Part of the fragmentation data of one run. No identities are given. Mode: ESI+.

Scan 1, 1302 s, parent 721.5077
[(184.0738, 999); (211.0917, 96); (606.2859, 93); (317.3576, 89); (103.0891, 86); (431.2752, 84); (572.5618, 83); (321.8321, 83); (344.2887, 82); (550.6043, 79); (285.0779, 75)]

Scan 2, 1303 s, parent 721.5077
[(703.5446, 999); (661.2496, 950); (663.2686, 619); (704.4754, 440); (184.0089, 406); (702.9221, 353); (591.4046, 305); (679.5481, 267); (636.3744, 241); (685.4290, 229); (677.2826, 220); (633.5156, 218); (485.2606, 209); (437.2333, 203); (662.2471, 183); (609.3013, 168); (593.2156, 162); (649.6722, 160); (371.0602, 157); (672.6110, 148); (477.4063, 147); (693.5604, 147)]

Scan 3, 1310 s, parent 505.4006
[(505.3965, 999); (497.0054, 498); (487.3650, 307); (488.4206, 279); (447.3075, 237); (445.1936, 116); (446.3045, 54); (470.2856, 44); (497.9135, 43); (459.5634, 36); (417.2948, 32); (475.3930, 28); (473.4131, 26); (442.2044, 25); (253.2947, 25); (461.2042, 25); (243.1645, 23); (464.2418, 23); (375.3189, 22); (433.3530, 20); (209.1760, 18); (347.2498, 18)]

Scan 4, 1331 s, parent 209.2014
[(191.0752, 999); (182.2255, 917); (149.1261, 754); (139.0843, 485); (167.0811, 438); (151.1660, 118); (163.1910, 95); (168.0586, 81); (138.1658, 67); (121.1338, 61); (181.1895, 50); (165.0748, 32)]

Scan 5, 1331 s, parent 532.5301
[(151.0783, 999); (333.2681, 521); (515.4452, 168); (347.2894, 160); (319.2036, 131); (532.5294, 65); (514.5670, 35)]

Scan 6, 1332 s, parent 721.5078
[(184.0738, 999); (370.2233, 348); (357.1442, 339); (165.1617, 322); (127.8713, 305); (595.4098, 304); (189.8956, 300); (362.0251, 298); (458.4256, 293); (106.8997, 292); (419.5143, 282); (530.6713, 281); (108.8848, 279); (438.2453, 278); (155.8370, 275); (92.0642, 272); (110.9417, 270); (276.1181, 257); (136.9706, 228)]

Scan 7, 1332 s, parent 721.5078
[(663.4052, 999); (703.5972, 968); (661.4954, 825); (580.7554, 659); (636.5075, 451); (704.6775, 435); (685.3759, 365); (702.7841, 339); (647.4319, 329); (531.2756, 320); (591.4442, 266); (694.7709, 264); (633.5229, 252); (184.1211, 219); (691.2706, 185); (607.5167, 180); (714.9624, 164); (561.4182, 159); (679.6996, 151); (493.3868, 151); (465.3445, 145); (579.1766, 138)]

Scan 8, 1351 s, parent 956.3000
[(237.0800, 999); (239.0766, 474); (238.0806, 419); (240.0776, 76); (223.0648, 56); (163.0609, 52); (311.1002, 47); (207.0693, 43); (312.1005, 35)]

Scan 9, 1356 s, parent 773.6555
[(184.1131, 999); (755.6805, 179); (773.6586, 129)]

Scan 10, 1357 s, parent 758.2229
[(281.0519, 999); (341.0187, 687); (299.0624, 600); (149.0453, 539); (415.0378, 525); (221.0849, 441); (359.0295, 440); (355.0707, 425); (225.0435, 243); (147.0661, 173); (429.0900, 163); (344.9771, 136); (309.2797, 121); (283.2637, 119); (239.0956, 118); (326.9668, 114); (285.0104, 102); (207.0329, 83); (475.0049, 64); (266.9998, 60); (167.0560, 56); (400.9858, 54)]

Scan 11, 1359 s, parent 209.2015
[(209.2052, 999); (191.0908, 671); (182.1867, 533); (149.0306, 427); (139.1248, 299); (167.0362, 252); (152.1535, 240); (153.1607, 87); (151.0787, 36); (138.1580, 32); (163.0592, 26); (168.0323, 25); (173.1650, 24); (123.0940, 22); (83.0845, 22)]

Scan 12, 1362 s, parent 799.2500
[(184.0333, 999); (781.6642, 238); (739.5702, 68)]

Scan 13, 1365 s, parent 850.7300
[(283.2642, 999); (311.2956, 960); (312.2989, 927); (284.2673, 861); (184.0740, 571); (313.3018, 295); (285.2702, 239)]

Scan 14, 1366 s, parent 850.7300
[(311.3311, 999); (283.3008, 863); (312.3172, 853); (284.2896, 639); (313.3146, 227); (285.2635, 156); (184.0698, 67); (832.7401, 35)]

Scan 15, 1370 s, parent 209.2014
[(209.2032, 999); (191.0563, 573); (182.1966, 470); (149.0415, 388); (167.0339, 301); (139.0805, 296); (152.1474, 204); (124.0055, 107); (153.1281, 74); (181.2199, 48); (138.1273, 35); (165.1418, 23); (173.1846, 22); (125.1139, 20); (135.1814, 20); (111.0894, 19); (206.2603, 17)]

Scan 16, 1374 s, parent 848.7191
[(311.3008, 999); (283.2352, 827); (789.6544, 178); (831.7250, 50); (788.6107, 44); (830.9738, 36)]

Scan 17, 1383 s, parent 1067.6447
[(955.5195, 999); (899.4572, 941); (843.3953, 756); (1011.5858, 181); (787.3327, 159)]

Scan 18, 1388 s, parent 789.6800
[(184.0433, 999); (771.6957, 247); (185.0348, 247); (186.0276, 96); (733.3560, 60)]

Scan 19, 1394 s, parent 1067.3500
[(1011.6432, 999); (955.7142, 104)]

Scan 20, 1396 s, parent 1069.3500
[(1013.7510, 999); (787.4811, 487); (788.3991, 256); (785.4709, 206); (784.5794, 163); (1012.6232, 156); (969.9398, 126); (753.4106, 119); (735.4731, 109); (838.6952, 107); (1052.5431, 106); (1034.7074, 101); (609.3840, 94); (759.5874, 93); (813.4517, 82); (745.3504, 80); (1006.5576, 77); (814.5576, 75); (725.2596, 69); (831.7308, 67); (760.6877, 63); (558.6053, 62)]

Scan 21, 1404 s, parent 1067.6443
[(955.5201, 999); (899.4586, 215); (1011.5841, 119); (843.3960, 33)]

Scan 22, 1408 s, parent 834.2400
[(355.0707, 999); (221.0848, 772); (357.0685, 731); (281.0519, 659); (356.0714, 585); (149.0453, 538); (299.0626, 407); (341.0191, 320); (225.0431, 283); (283.0493, 267); (285.0107, 265); (282.0523, 229); (301.0596, 225); (147.0658, 215); (417.0357, 213); (239.0955, 211); (359.0296, 196); (415.0368, 187); (361.0280, 187); (343.0171, 185); (184.0736, 168); (342.0188, 160)]

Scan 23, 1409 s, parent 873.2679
[(813.6348, 999); (710.5628, 989); (309.3460, 902); (854.7222, 895); (855.6213, 760); (856.6686, 608); (814.5958, 458); (711.7401, 402); (812.7256, 313); (798.8588, 245); (508.3452, 239); (808.1739, 217); (826.7681, 206); (743.1915, 173); (785.1792, 166); (729.7906, 152); (838.5472, 151); (310.3343, 150); (837.6782, 150); (827.8267, 121); (815.5936, 118); (772.1761, 112)]

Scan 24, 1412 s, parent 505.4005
[(505.4055, 999); (497.0307, 644); (487.3418, 365); (407.3386, 336); (488.3086, 278); (447.1875, 174); (445.1461, 100); (408.3166, 90); (417.3319, 81); (253.1356, 65); (420.9591, 47); (361.3062, 46); (470.2343, 46); (281.0774, 43); (293.2378, 43); (420.1601, 41); (431.1308, 39); (418.3160, 37); (433.9497, 36); (375.2277, 33); (464.1234, 33); (459.3246, 32)]

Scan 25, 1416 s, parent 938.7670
[(460.3481, 999); (307.0811, 892); (263.0921, 807); (261.0778, 507); (217.0876, 385); (215.9279, 358); (585.7144, 340); (687.7650, 328); (272.2691, 327); (758.8147, 321); (475.7408, 318); (342.8536, 310); (836.9481, 309); (594.2808, 301); (284.8512, 294); (90.9726, 291); (345.0037, 283); (681.3541, 280); (133.1107, 276); (189.0973, 271)]

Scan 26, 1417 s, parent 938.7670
[(791.4970, 999); (921.7117, 713); (920.7535, 331); (679.3922, 154); (790.0757, 33)]

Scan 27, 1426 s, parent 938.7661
[(237.0799, 999); (238.0804, 263); (239.0765, 215); (462.3584, 72); (207.0694, 37); (860.5412, 35); (275.0341, 34); (527.9184, 31); (222.8616, 30)]

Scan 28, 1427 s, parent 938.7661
[(791.5545, 999); (921.5964, 656); (920.2307, 94); (679.4801, 90); (790.1948, 60); (237.0877, 44)]

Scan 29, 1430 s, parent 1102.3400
[(1053.3187, 999); (1052.4865, 218); (237.0048, 31)]

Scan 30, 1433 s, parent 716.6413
[(311.2567, 999); (283.2543, 913); (699.5042, 401); (311.8871, 36)]

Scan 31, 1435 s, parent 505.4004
[(505.4048, 999); (496.8638, 953); (487.3586, 418); (488.3607, 289); (445.0653, 192); (497.5068, 154); (447.2345, 149); (375.2318, 131); (446.0429, 125); (469.4095, 119); (393.4372, 86); (283.1293, 81); (281.1315, 81); (405.1803, 78); (460.9965, 71); (486.6838, 61); (417.3071, 61); (499.4690, 57); (477.4577, 55); (407.4304, 55); (431.3083, 54); (443.2438, 51)]

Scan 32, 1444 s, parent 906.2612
[(355.0707, 999); (341.0185, 826); (221.0848, 719); (359.0293, 581); (281.0518, 531); (149.0452, 422); (225.0434, 363); (299.0622, 317); (429.0895, 267); (285.0104, 260); (239.0954, 216); (400.9852, 208); (415.0376, 207); (266.9995, 185); (207.0326, 155); (147.0658, 141); (184.0734, 98); (344.9760, 61); (475.0050, 60); (326.9678, 59); (418.9960, 50); (295.1037, 41)]

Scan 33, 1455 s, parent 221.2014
[(203.1547, 999); (204.1609, 477); (160.9843, 387); (162.0651, 371); (175.0893, 324); (193.1195, 287); (179.2278, 272); (165.1429, 181); (133.0631, 135); (109.1318, 86); (163.1185, 71); (180.1742, 70); (136.0654, 68); (173.2011, 60); (149.1573, 57); (125.1336, 44); (111.0847, 42); (121.1567, 33); (191.2051, 32)]

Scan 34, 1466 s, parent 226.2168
[(100.1261, 999); (86.1149, 915); (166.1522, 886); (167.1970, 602); (141.1265, 434); (208.1780, 358); (123.1217, 211); (209.1880, 165); (150.1424, 150); (180.1882, 95); (184.1662, 64); (126.1634, 40); (183.1234, 32); (185.0453, 31)]

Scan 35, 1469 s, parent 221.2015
[(203.1262, 999); (161.1152, 503); (204.1494, 357); (162.0591, 303); (193.1173, 267); (175.1260, 190); (179.1333, 154); (165.1236, 111); (133.0785, 109); (147.0941, 87); (180.0879, 81); (177.2087, 66); (149.1379, 49); (59.0911, 40); (123.1428, 40); (119.0703, 37); (185.0554, 37); (139.0849, 34); (109.0585, 32); (150.1574, 31)]

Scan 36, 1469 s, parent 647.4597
[(647.4614, 999); (441.2936, 123); (347.1788, 44); (591.3992, 33); (442.2970, 24); (385.2307, 16); (403.2411, 12); (189.1647, 9); (147.1175, 9); (592.4021, 9); (291.1157, 7); (348.1820, 6)]

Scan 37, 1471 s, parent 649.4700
[(649.4678, 999); (442.2972, 210); (441.2938, 88); (592.4026, 64); (443.3001, 56); (348.1821, 55); (347.1788, 51); (593.4060, 29); (386.2344, 23); (404.2448, 19); (385.2308, 14); (147.1176, 14); (189.1648, 13); (403.2411, 12); (349.1852, 10); (291.1158, 10)]

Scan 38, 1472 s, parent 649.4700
[(592.8116, 999); (592.0153, 365); (386.7563, 277); (348.8117, 118); (536.5972, 71); (347.3586, 59); (347.9589, 54)]

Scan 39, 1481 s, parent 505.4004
[(505.4062, 999); (496.8455, 767); (487.3759, 442); (488.3406, 304); (497.4893, 219); (446.0833, 182); (447.2365, 147); (445.1346, 132); (283.1625, 129); (253.0984, 99); (420.9701, 81); (417.1305, 66); (469.4130, 65); (221.1410, 53); (375.2690, 51); (470.3286, 48); (371.1043, 46); (299.0597, 45); (357.2520, 45); (384.8556, 43); (459.2940, 42); (301.1743, 40)]

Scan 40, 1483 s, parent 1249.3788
[(237.0797, 999); (238.0808, 156); (223.0639, 130); (239.0762, 120); (373.1700, 50); (855.8013, 50); (281.0551, 48); (900.5760, 48); (1133.5826, 47); (399.2390, 45); (239.8200, 45); (1035.7761, 44); (444.7953, 43); (932.5327, 39)]

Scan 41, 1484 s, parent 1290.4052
[(1273.7041, 999); (964.7040, 730); (1205.5813, 721); (1233.5917, 700); (934.3231, 598); (1238.9769, 584); (1142.1788, 539); (1282.7169, 472); (1230.3652, 438); (1173.1034, 422); (1249.7004, 417); (1095.2675, 370); (1255.3788, 365); (1241.1803, 356); (1126.2992, 331); (1228.6083, 321); (943.4704, 306); (447.2664, 303); (1176.0183, 298); (969.3799, 296); (850.7373, 290); (917.1111, 282)]

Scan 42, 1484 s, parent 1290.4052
[(1230.7985, 999); (1242.6300, 931); (1204.8622, 795); (1226.2583, 599); (1189.0522, 486); (1202.0841, 456); (1229.8611, 371); (1273.0886, 366); (1227.1965, 321); (1068.7119, 284); (1091.9629, 269); (1159.8776, 253); (1241.0059, 252); (1260.2188, 243); (1171.9432, 236); (1264.7012, 214); (1237.9196, 200); (1255.2802, 199); (1205.9990, 197); (1236.8973, 169); (434.2671, 154); (994.7589, 154)]

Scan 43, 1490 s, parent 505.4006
[(497.0387, 999); (487.2853, 755); (488.3260, 493); (447.2856, 303); (445.3112, 281); (253.0168, 143); (463.3515, 122); (421.2357, 106); (419.9048, 89); (459.3920, 88); (251.2500, 79); (297.0882, 75); (417.2478, 73); (469.4295, 69); (431.4853, 68); (393.3447, 65); (462.3209, 63); (497.8373, 62); (444.5289, 61); (448.3164, 60); (271.1179, 58); (427.2163, 56)]

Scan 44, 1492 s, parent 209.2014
[(182.2331, 999); (191.1626, 959); (149.0808, 765); (139.1400, 564); (167.1162, 427); (152.1414, 404); (192.1991, 375); (124.1528, 353); (153.1591, 108); (150.1678, 49); (168.0744, 41); (110.0276, 41); (125.1171, 35)]

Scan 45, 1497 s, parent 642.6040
[(642.6002, 999); (625.5002, 393); (341.2502, 181); (607.7150, 140); (624.5386, 121); (584.4062, 61); (433.4081, 60); (287.2774, 47); (583.4178, 38); (576.0731, 33); (569.5422, 31); (582.5184, 29); (281.1429, 26); (375.3701, 24); (221.1725, 21); (357.2633, 18); (491.3802, 18); (383.0242, 17); (283.2838, 17); (369.3696, 16); (495.3873, 16); (485.3948, 16)]

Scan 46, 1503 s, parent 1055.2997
[(355.0245, 999); (357.0334, 429); (281.0836, 392); (355.9974, 370); (505.0620, 370); (429.0393, 334); (1039.1495, 329); (504.1967, 303); (503.1157, 269); (430.1254, 228); (341.1066, 166); (1038.0568, 165); (431.0771, 152); (283.0554, 149); (281.9810, 141); (267.0045, 133); (579.1115, 96); (711.6274, 62); (268.9086, 59); (342.2172, 58); (298.9395, 55); (577.0618, 54)]

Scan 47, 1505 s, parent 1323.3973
[(237.0799, 999); (238.0808, 168); (223.0647, 126); (207.0687, 79); (163.0626, 54); (1171.0891, 50); (239.0792, 50); (221.0841, 49); (184.8208, 44); (781.7628, 43); (209.2040, 42); (385.4178, 42); (383.2381, 41); (510.1366, 41); (463.6956, 38); (142.9745, 36)]

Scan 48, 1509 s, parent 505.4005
[(505.3978, 999); (496.9883, 473); (487.4154, 290); (488.3582, 270); (445.1183, 160); (447.2727, 132); (431.3963, 56); (253.0983, 51); (421.0750, 48); (337.2655, 46); (448.4254, 42); (375.3655, 39); (417.3361, 39); (191.1564, 36); (419.1602, 36); (429.3302, 33); (223.1470, 30); (357.3268, 30); (461.1634, 26); (445.9936, 26); (469.5536, 25); (398.3168, 25)]

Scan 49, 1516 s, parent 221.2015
[(221.1996, 999); (203.1559, 137); (204.2053, 73); (162.0288, 52); (161.1502, 45); (179.0609, 40); (163.1617, 38); (165.2085, 31); (192.9851, 23); (185.0976, 22); (147.1459, 20); (151.1636, 12); (180.0581, 8); (133.1365, 7); (177.1660, 6); (58.9538, 5); (124.1293, 5); (89.0514, 5)]

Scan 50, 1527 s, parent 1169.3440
[(1151.9680, 999); (1150.9861, 365); (1084.6433, 288); (1114.0245, 274); (1104.1798, 179); (1109.4186, 147); (1036.7914, 141); (1110.1443, 126); (1125.8760, 119); (912.5473, 116); (785.7607, 113); (1073.5538, 104); (1040.5220, 102); (1047.8582, 94); (519.2980, 92); (822.4787, 83); (851.5032, 82); (1107.4994, 79); (1076.0144, 79); (1068.4442, 77); (1152.7970, 77); (1111.6971, 77)]

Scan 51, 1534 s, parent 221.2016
[(203.0841, 999); (162.0606, 580); (204.0821, 533); (175.1571, 386); (161.1605, 375); (163.1557, 265); (193.1591, 250); (177.1419, 199); (165.1260, 169); (173.2144, 162); (133.0628, 160); (164.1793, 116); (119.0210, 115); (109.0803, 79); (125.1303, 70); (136.1275, 65); (132.0858, 58); (150.1631, 57); (189.1205, 55); (137.1089, 55); (194.1608, 43); (184.9727, 42)]

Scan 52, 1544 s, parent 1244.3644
[(1227.0320, 999); (1227.9852, 333); (667.7079, 214); (908.7108, 193); (1209.5830, 162); (1144.8818, 159); (889.1230, 153); (1037.5029, 153); (849.8345, 146); (1079.0560, 137); (1058.8607, 135); (1091.5436, 135); (1186.0144, 123); (924.8352, 115); (1215.0636, 113); (1102.9401, 104); (1208.8857, 102); (961.7847, 102); (1208.0032, 96); (1064.1891, 95); (1224.0715, 94); (696.5319, 89)]

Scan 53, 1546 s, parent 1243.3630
[(1227.0751, 999); (1226.0962, 815); (1208.9913, 452); (1126.5393, 303); (1184.4421, 212); (813.3570, 194); (1228.0262, 181); (1123.3179, 172); (1108.1578, 113); (599.8338, 102); (1143.4825, 95); (1102.6334, 92); (461.3323, 91); (264.1159, 81); (1186.7640, 78); (609.3578, 63); (987.7848, 60); (1225.3129, 60); (927.4852, 53); (973.8141, 52); (992.7114, 52); (1144.1951, 48)]

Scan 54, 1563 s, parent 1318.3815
[(1171.9119, 999); (849.5522, 656); (1141.6228, 616); (1270.7665, 433); (1259.1116, 411); (1301.9010, 380); (1048.0370, 365); (1301.0867, 349); (1302.7969, 340); (1276.3073, 335); (1044.9033, 259); (1296.1400, 229); (1268.8619, 228); (1206.8041, 215); (1299.4497, 202); (1258.3055, 178); (1169.3829, 177); (1191.8876, 173); (1191.1021, 171); (1042.3792, 167); (986.5533, 166); (1234.5654, 164)]

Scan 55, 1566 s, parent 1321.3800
[(1173.8962, 999); (1061.7910, 702); (931.7104, 426); (917.5612, 424); (1159.8948, 360); (1173.0841, 341); (805.6738, 270); (1047.7844, 241); (1303.5078, 202); (1304.1315, 151); (931.0498, 149); (819.5859, 119); (1172.1187, 111); (1263.0253, 88); (804.6984, 76); (1146.0106, 69); (675.3826, 54); (932.3726, 53); (929.5211, 52); (1046.5796, 50); (1059.7394, 46); (1236.1506, 44)]

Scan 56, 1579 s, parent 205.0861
[(205.0868, 999); (162.8205, 152)]

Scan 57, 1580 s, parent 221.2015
[(203.1449, 999); (204.0919, 766); (161.1047, 586); (193.1868, 346); (162.0966, 300); (175.1429, 263); (136.1044, 236); (179.1925, 144); (165.1570, 140); (133.0685, 100); (209.0642, 98); (219.2720, 67); (180.0453, 67); (137.1371, 58); (59.0840, 54); (150.1045, 51); (211.0704, 51); (101.0843, 51); (123.0655, 50); (178.0508, 50); (173.0467, 49); (148.0812, 49)]

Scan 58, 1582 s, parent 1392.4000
[(1348.4491, 999); (878.2648, 718); (1375.0985, 649); (1349.6881, 546); (649.5585, 513); (1374.0962, 483); (1133.0708, 470); (1326.2174, 352); (1373.2203, 336); (860.3550, 326); (1030.2876, 317); (1158.0879, 301); (1144.2369, 250); (1307.1130, 237); (1359.6450, 203); (1241.9130, 191); (1291.2898, 186); (1334.9092, 183); (1330.4945, 183); (999.8777, 173); (1012.9532, 165); (1336.3868, 162)]

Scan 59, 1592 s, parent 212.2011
[(141.1767, 999); (152.1297, 463); (153.1447, 359); (194.1674, 329); (123.1617, 198); (154.1959, 198); (195.2287, 171); (170.1671, 155); (127.1229, 133); (155.1683, 106); (140.1751, 57); (124.0961, 49); (183.1356, 36); (184.1405, 33); (176.2051, 32)]

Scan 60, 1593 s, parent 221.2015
[(221.2018, 999); (203.1196, 152); (204.2183, 70); (162.0149, 59); (193.0432, 49); (175.1723, 26); (163.1259, 21); (161.1201, 13); (173.2142, 11); (208.9812, 10); (111.1427, 8); (155.0827, 7); (133.1434, 7); (127.1442, 6); (59.0250, 5); (135.0186, 5); (151.1499, 5)]

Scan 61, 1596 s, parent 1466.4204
[(1320.1299, 999); (1449.2341, 413); (1318.9108, 409); (1207.4158, 353); (1023.4039, 220); (1334.0693, 214); (979.5139, 207); (1221.9835, 202); (1411.8781, 199); (1091.2004, 148); (1090.1517, 147); (1292.3843, 133); (1291.7705, 131); (1221.0514, 121); (1174.8673, 111); (840.4326, 104); (1450.0967, 101); (965.7430, 100); (1020.8444, 98); (1236.8031, 96); (767.2170, 94); (1409.3127, 94)]

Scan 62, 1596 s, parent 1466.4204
[(1318.2795, 999); (1319.1543, 723); (1207.0221, 296); (1076.7964, 293); (1291.0786, 253); (1206.3984, 140); (1161.0608, 126); (1090.3905, 112); (1158.3297, 112); (1205.1692, 105); (1075.8389, 104); (1074.5312, 91); (1447.5109, 89); (1392.4384, 85); (1406.9301, 84); (1304.0769, 84); (1221.1604, 83); (818.8948, 83); (1431.1173, 79); (963.5803, 79); (964.7200, 72); (1316.6735, 72)]

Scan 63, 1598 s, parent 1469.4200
[(1451.7844, 999); (1450.2803, 494); (1410.0421, 460); (1177.2511, 318); (1058.2174, 307); (978.6880, 297); (1440.8811, 228); (1408.7906, 221); (1107.8030, 211); (1383.7155, 207); (1380.8724, 186); (1212.8337, 152); (1420.1235, 147); (1384.9185, 144); (922.4833, 138); (1079.8093, 128); (1364.2141, 112); (1209.4471, 109); (1293.8854, 103); (1433.9241, 95); (1423.8988, 93); (934.2368, 90)]

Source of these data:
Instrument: LTQ Velos ETD
Run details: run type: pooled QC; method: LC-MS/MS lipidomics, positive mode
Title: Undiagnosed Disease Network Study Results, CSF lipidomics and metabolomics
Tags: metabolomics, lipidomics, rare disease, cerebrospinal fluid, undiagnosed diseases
